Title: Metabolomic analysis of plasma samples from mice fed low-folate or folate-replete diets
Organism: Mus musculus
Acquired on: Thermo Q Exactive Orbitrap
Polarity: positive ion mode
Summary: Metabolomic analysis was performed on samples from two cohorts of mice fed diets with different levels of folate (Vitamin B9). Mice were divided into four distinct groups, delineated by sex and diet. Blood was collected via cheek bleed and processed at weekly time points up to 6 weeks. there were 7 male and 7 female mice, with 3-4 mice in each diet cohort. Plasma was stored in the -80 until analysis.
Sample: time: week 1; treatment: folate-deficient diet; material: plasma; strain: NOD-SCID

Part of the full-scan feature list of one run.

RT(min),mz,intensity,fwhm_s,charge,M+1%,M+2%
27.55,1042.350,8.2e4,3,-,-,-
27.55,1073.801,8.2e4,2,-,-,-
27.55,1042.014,1.2e5,1,-,-,-
27.55,1075.778,8.2e4,2,-,-,-
27.55,1069.778,7.2e4,2,-,-,-
27.56,1043.946,9.9e4,2,-,-,-
27.56,1069.895,9.4e4,2,-,-,-
27.56,1061.917,8.0e4,5,-,-,-
27.56,1091.786,1.3e5,11,1,44,64
27.57,1079.256,8.6e4,3,-,-,-
27.57,1089.158,1.4e5,2,2,177,-
27.57,1087.773,1.0e5,2,-,-,-
27.57,1035.127,9.4e4,2,-,-,-
27.58,1042.080,1.3e5,3,-,-,-
27.58,1073.838,1.0e5,3,1,71,-
27.58,1042.279,8.1e4,3,-,-,-
27.58,1036.569,7.7e4,2,-,-,-
27.58,1080.130,7.2e4,2,-,-,-
27.58,1071.131,7.1e4,3,-,-,-
27.59,1092.154,1.7e5,4,-,-,-
27.59,1042.151,9.8e4,8,-,-,-
27.59,1073.294,7.6e4,2,-,-,-
27.59,1050.217,7.4e4,4,-,-,-
27.59,1076.742,7.1e4,3,-,-,-
27.59,1046.939,9.6e4,2,-,-,-
27.59,1093.964,9.3e4,2,-,-,-
27.59,1073.204,8.8e4,3,-,-,-
27.59,1074.863,8.6e4,2,-,-,-
27.60,1045.382,1.2e5,2,-,-,-
27.60,1042.217,1.1e5,5,-,-,-
27.60,1053.383,8.8e4,3,-,-,-
27.60,1073.063,8.4e4,3,-,-,-
27.60,1083.206,8.2e4,2,-,-,-
27.60,1097.096,7.7e4,3,-,-,-
27.60,1062.204,7.4e4,3,-,-,-
27.60,1069.795,1.0e5,2,-,-,-
27.60,1001.993,8.3e4,2,-,-,-
27.60,1094.424,7.4e4,3,-,-,-
27.60,1081.663,7.3e4,2,-,-,-
27.61,1089.033,1.5e5,2,-,-,-
